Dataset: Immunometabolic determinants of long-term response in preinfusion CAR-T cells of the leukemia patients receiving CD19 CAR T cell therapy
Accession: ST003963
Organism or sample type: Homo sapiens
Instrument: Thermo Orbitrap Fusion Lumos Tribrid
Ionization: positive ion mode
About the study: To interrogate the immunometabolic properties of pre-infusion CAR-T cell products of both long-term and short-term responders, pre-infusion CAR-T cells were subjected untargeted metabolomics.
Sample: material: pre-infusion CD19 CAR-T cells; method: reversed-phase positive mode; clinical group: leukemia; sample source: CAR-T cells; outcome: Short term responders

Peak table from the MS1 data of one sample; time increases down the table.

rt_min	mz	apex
0.48	113.1073	9.6e5
0.48	201.0871	1.9e5
0.49	124.0393	7.1e5
0.49	125.0363	5.6e5
0.49	131.0523	4.4e5
0.49	241.2164	2.0e5
0.50	125.0709	4.1e5
0.50	167.0815	2.0e5
0.51	129.0658	6.3e5
0.51	163.9402	4.8e5
0.52	113.1072	8.2e5
0.52	130.0079	5.5e5
0.52	371.1236	3.5e5
0.52	136.9531	2.8e5
0.52	140.0705	2.1e5
0.56	137.1324	9.6e5
0.56	129.0658	7.2e5
0.56	107.9504	2.3e5
0.57	123.1168	3.8e5
0.57	178.2858	2.2e5
0.58	331.0022	2.4e5
0.59	139.9821	1.2e6
0.59	137.1324	9.0e5
0.59	173.1284	5.8e5
0.59	389.1118	4.7e5
0.59	235.1694	3.1e5
0.60	113.1072	8.8e5
0.60	145.0496	5.6e5
0.60	143.0339	3.0e5
0.60	201.1234	2.8e5
0.60	172.0604	1.6e5
0.61	127.0390	8.3e5
0.61	125.0363	6.0e5
0.61	130.0079	5.4e5
0.62	229.0016	4.1e5
0.62	137.0708	2.1e5
0.63	187.1078	3.3e5
0.63	168.0655	1.7e5
0.64	124.0393	7.6e5
0.64	114.0549	7.1e5
0.64	125.0363	5.7e5
0.64	153.0659	3.1e5
0.64	169.0971	2.0e5
0.64	138.0660	1.9e5
0.64	160.1161	1.8e5
0.66	137.0709	2.1e5
0.67	241.1983	8.8e5
0.67	121.0841	1.7e5
0.68	137.1324	1.0e6
0.68	130.0498	7.5e5
0.69	113.9636	1.3e6
0.69	124.0393	7.7e5
0.69	145.0680	5.3e5
0.70	120.0556	1.7e5
0.71	269.2485	5.2e5
0.72	245.2296	8.6e5
0.72	105.0026	3.0e5
0.73	125.9861	1.0e6
0.73	116.9661	5.1e5
0.74	112.0061	1.1e6
0.74	141.0658	9.9e5
0.74	129.0544	2.5e5
0.75	130.0227	2.4e5
0.75	224.0682	2.4e5
0.76	100.0243	8.0e5
0.76	202.0626	1.9e5
0.76	128.0242	1.9e5
0.76	146.1652	1.8e5
0.77	113.1073	8.4e5
0.77	159.0138	2.7e5
0.77	123.0139	2.6e5
0.77	174.0247	2.3e5
0.77	224.9900	2.3e5
0.77	131.0201	2.2e5
0.77	161.0294	2.1e5
0.77	242.9475	2.0e5
0.77	398.9056	1.9e5
0.77	128.0149	1.9e5
0.77	162.0073	1.8e5
0.77	400.9026	1.7e5
0.78	153.0328	1.2e6
0.78	106.0040	9.2e5
0.78	125.0364	6.0e5
0.78	132.0141	5.4e5
0.78	139.0501	4.7e5
0.78	131.0523	4.4e5
0.78	227.2191	4.0e5
0.78	124.0244	3.8e5
0.78	170.0298	3.8e5
0.78	169.0459	3.6e5
0.78	114.0035	3.0e5
0.78	171.1491	2.6e5
0.78	163.0502	2.0e5
0.78	261.0055	2.0e5
0.78	157.0149	1.9e5
0.78	125.0557	1.7e5
0.78	144.0142	1.7e5
0.79	242.9946	1.8e5
0.79	225.5412	1.8e5
0.79	287.9595	1.7e5
0.79	185.0296	1.6e5
0.80	241.9997	1.1e6
0.80	232.9284	5.4e5
0.80	234.9614	4.9e5
0.80	167.0128	3.9e5
0.80	119.0189	3.4e5
0.80	286.9584	2.9e5
0.80	330.9310	2.5e5
0.80	288.9554	2.2e5
0.80	192.9774	2.1e5
0.80	249.9257	2.1e5
0.80	155.0302	2.0e5
0.80	257.9772	1.9e5
0.80	158.0299	1.8e5
0.80	304.9322	1.7e5
0.80	149.0710	1.7e5
0.80	216.0004	1.6e5
0.81	107.0008	1.5e6
0.81	158.0028	1.3e6
0.81	223.9891	1.0e6
0.81	100.0243	9.7e5
0.81	130.0079	8.8e5
0.81	152.0361	8.0e5
0.81	239.9667	5.7e5
0.81	201.9739	5.6e5
0.81	114.9875	5.4e5
0.81	147.0251	5.3e5
0.81	202.9706	5.1e5
0.81	184.9696	4.2e5
0.81	123.0403	3.5e5
0.81	148.0185	2.7e5
0.81	171.9918	2.5e5
0.81	225.9868	2.5e5
0.81	198.9400	2.2e5
0.81	215.9934	2.1e5
0.81	116.9856	1.9e5
0.81	125.0026	1.6e5
0.81	172.0184	1.6e5
0.82	142.0349	9.8e5
0.82	148.9759	7.0e5
0.82	120.0236	5.0e5
0.82	147.0139	5.0e5
0.82	115.0114	3.3e5
0.82	106.9919	3.1e5
0.82	158.0118	2.9e5
0.82	214.9176	2.9e5
0.82	102.0130	2.7e5
0.82	286.9890	2.5e5
0.82	151.9497	2.3e5
0.82	118.0349	1.9e5
0.82	154.9074	1.9e5
0.82	207.9855	1.8e5
0.82	208.9548	1.7e5
0.82	153.9485	1.6e5
0.83	120.9808	6.9e5
0.83	182.9025	6.4e5
0.83	149.9529	3.2e5
0.83	134.9868	2.5e5
0.84	334.9151	9.2e5
0.84	454.9124	7.9e5
0.84	402.9023	7.9e5
0.84	318.9376	7.6e5
0.84	266.9276	6.6e5
0.84	152.9472	5.1e5
0.84	206.9545	3.9e5
0.85	140.0681	1.3e6
0.85	196.9614	5.7e5
0.86	900.8087	1.4e6
0.86	1020.8057	1.4e6
0.86	691.8668	1.4e6
0.86	793.8480	1.3e6
0.86	725.8600	1.3e6
0.86	827.8415	1.2e6
0.86	759.8536	1.2e6
0.86	895.8285	1.2e6
0.86	861.8345	1.1e6
0.86	657.8729	1.1e6
0.86	937.8109	1.1e6
0.86	801.8356	1.1e6
0.86	665.8613	1.1e6
0.86	835.8285	9.8e5
0.86	903.8168	9.6e5
0.86	963.8159	9.6e5
0.86	733.8486	9.5e5
0.86	631.8676	9.4e5
0.86	968.7954	8.8e5
0.86	869.8226	8.1e5
0.86	1039.7906	7.4e5
0.86	1031.8013	6.1e5
0.86	1036.7815	5.1e5
0.87	1133.7827	1.1e6
0.87	767.8420	1.0e6
0.87	699.8545	9.1e5
0.87	971.8037	7.9e5
0.87	1073.7832	6.6e5
0.87	1005.7967	5.8e5
0.88	1063.7934	7.8e5
0.89	929.8221	1.4e6
0.89	1071.1220	1.0e6
0.89	927.8191	9.7e5
0.89	689.8640	9.6e5
0.89	791.8457	8.9e5
0.89	468.1030	8.1e5
0.89	1099.7870	7.3e5
0.89	179.0680	6.1e5
0.89	207.0991	4.9e5
0.90	1252.0870	1.5e6
0.90	1349.2442	1.5e6
0.90	1289.2439	1.5e6
0.90	1092.7680	1.4e6
0.90	1153.2688	1.4e6
0.90	1187.2622	1.3e6
0.90	1201.7701	1.3e6
0.90	1207.0960	1.3e6
0.90	1424.7168	1.3e6
0.90	1484.7166	1.2e6
0.90	100.7581	1.2e6
0.90	1342.7354	1.1e6
0.90	1161.7682	1.1e6
0.90	462.8620	1.0e6
0.90	1274.7481	9.7e5
0.90	1111.1211	9.4e5
0.90	1156.4462	9.3e5
0.90	825.8383	8.8e5
0.90	757.8514	8.8e5
0.90	621.8772	7.0e5
0.91	1024.7818	1.4e6
0.91	472.9022	1.3e6
0.91	541.1213	1.2e6
0.91	961.8119	1.1e6
0.91	153.0523	9.1e5
0.91	167.0679	8.0e5
0.92	969.7982	1.5e6
0.92	154.0475	1.0e6
0.92	181.0949	7.1e5
0.93	202.0885	1.0e6
0.94	306.8709	1.4e6
0.94	221.1513	1.2e6
0.94	185.0421	1.2e6
0.94	348.9902	9.6e5
0.95	164.0083	1.1e6
0.96	185.9903	1.1e6
0.96	158.9219	8.7e5
0.97	344.8445	1.2e6
0.97	300.8630	6.2e5
0.97	436.7827	4.9e5
0.98	462.8065	1.2e6
0.98	126.0219	8.7e5
0.98	120.9661	8.5e5
0.98	322.8626	6.9e5
0.98	289.9447	3.5e5
0.98	522.9883	3.3e5
0.98	185.1537	2.9e5
0.99	278.8809	9.5e5
0.99	143.9881	4.3e5
0.99	420.8219	3.9e5
0.99	560.7832	3.4e5
0.99	305.0008	2.0e5
1.00	524.8065	8.6e5
1.00	398.8396	6.8e5
1.00	764.7240	6.4e5
1.00	280.0920	5.3e5
1.00	244.8964	5.0e5
1.00	311.9833	4.7e5
1.00	982.6589	3.5e5
1.00	120.0655	1.6e5
1.01	170.0423	1.4e6
1.01	742.7420	1.3e6
1.01	192.0244	1.1e6
1.01	600.8014	1.1e6
1.01	113.0344	7.5e5
1.01	862.7004	7.2e5
1.01	461.0410	7.1e5
1.01	124.0393	6.8e5
1.01	209.0727	6.3e5
1.01	240.9251	6.3e5
1.01	480.8427	5.1e5
1.01	638.7573	4.2e5
1.01	518.7985	4.0e5
1.01	153.0911	4.0e5
1.01	720.7601	3.9e5
1.01	360.8840	3.7e5
1.01	580.9998	3.6e5
1.01	125.0597	3.6e5
1.01	664.9818	3.3e5
1.01	463.0382	3.0e5
1.01	444.9862	2.7e5
1.01	290.0012	2.5e5
1.01	818.7365	2.5e5
1.01	221.0423	2.4e5
1.01	152.0318	2.3e5
1.01	960.6769	2.2e5
1.01	904.8985	2.1e5
1.01	878.6737	1.8e5
1.01	496.8165	1.7e5
1.02	297.1593	1.5e6
1.02	137.1324	9.6e5
1.02	882.9170	9.5e5
1.02	325.0272	7.9e5
1.02	860.9346	6.2e5
1.02	129.0546	5.2e5
1.02	132.0655	4.9e5
1.02	1002.8747	4.8e5
1.02	196.9612	3.8e5
1.02	698.7785	3.6e5
1.02	157.1223	3.0e5
1.02	980.8935	2.7e5
1.02	778.9314	2.3e5
1.02	458.8608	2.2e5
1.02	1100.8513	2.0e5
1.02	578.8199	2.0e5
1.02	214.0922	1.9e5
1.02	102.0549	1.8e5
1.02	616.7744	1.8e5
1.03	162.1124	1.5e6
1.03	133.0494	1.4e6
1.03	621.0179	1.2e6
1.03	506.1717	9.5e5
1.03	165.0757	9.1e5
1.03	115.0389	8.8e5
1.03	183.0864	8.7e5
1.03	419.0564	8.2e5
1.03	539.0152	5.4e5
1.03	197.0656	5.3e5
1.03	903.1331	5.2e5
1.03	176.1030	4.6e5
1.03	658.9736	4.5e5
1.03	113.0596	4.2e5
1.03	147.0652	3.8e5
1.03	517.0324	3.0e5
1.03	283.0191	3.0e5
1.03	838.9538	3.0e5
1.03	718.9945	2.9e5
1.03	740.9762	2.8e5
1.03	958.9106	2.6e5
1.03	341.1078	2.2e5
1.03	117.0657	2.0e5
1.03	1078.8699	2.0e5
1.03	202.0885	1.9e5
1.03	198.0849	1.6e5
1.04	127.0389	8.5e5
1.04	761.1932	8.3e5
1.04	183.0530	8.2e5
1.04	125.0233	8.0e5
1.04	149.0449	7.3e5
1.04	417.1717	6.9e5
1.04	783.1748	6.7e5
1.04	126.0549	6.6e5
1.04	739.2113	5.7e5
1.04	159.0764	5.7e5
1.04	131.0813	5.6e5
1.04	111.0440	3.3e5
1.04	335.0949	3.1e5
1.04	176.1394	2.7e5
1.04	404.1761	2.7e5
1.04	140.0704	2.1e5
1.04	213.1484	1.9e5
1.05	113.0345	9.4e5
1.05	447.0678	7.3e5
1.05	324.0592	4.5e5
1.05	138.0548	3.4e5
1.05	151.0754	2.7e5
1.05	114.0661	2.3e5
1.05	1023.0912	2.1e5
1.05	305.0846	1.7e5
1.06	269.2485	4.6e5
1.06	346.0413	3.7e5
1.06	113.0233	3.5e5
1.06	143.0339	3.4e5
1.06	156.0655	2.2e5
1.06	200.1727	1.6e5
1.07	363.0899	7.2e5
1.07	167.0484	7.1e5
1.07	125.0363	6.3e5
1.07	141.0910	3.6e5
1.07	151.0242	2.2e5
1.07	158.0812	2.1e5
1.07	253.0084	2.1e5
1.07	532.9965	1.7e5
1.07	242.2017	1.7e5
1.08	129.0658	6.8e5
1.08	167.1066	4.0e5
1.08	143.1067	2.6e5
1.08	145.0608	2.0e5
1.09	114.0549	6.8e5
1.09	489.1145	3.7e5
1.09	365.1055	3.5e5
1.09	310.1142	1.9e5
1.10	149.9404	3.3e5
1.10	206.8907	2.6e5
1.10	392.8210	2.3e5
1.10	462.8065	2.2e5
1.10	341.0521	1.7e5
1.10	371.0659	1.6e5
1.11	131.9297	4.9e5
1.11	342.8474	3.5e5
1.11	108.9138	2.7e5
1.11	512.7797	2.1e5
1.11	172.9563	1.8e5
1.11	173.0420	1.8e5
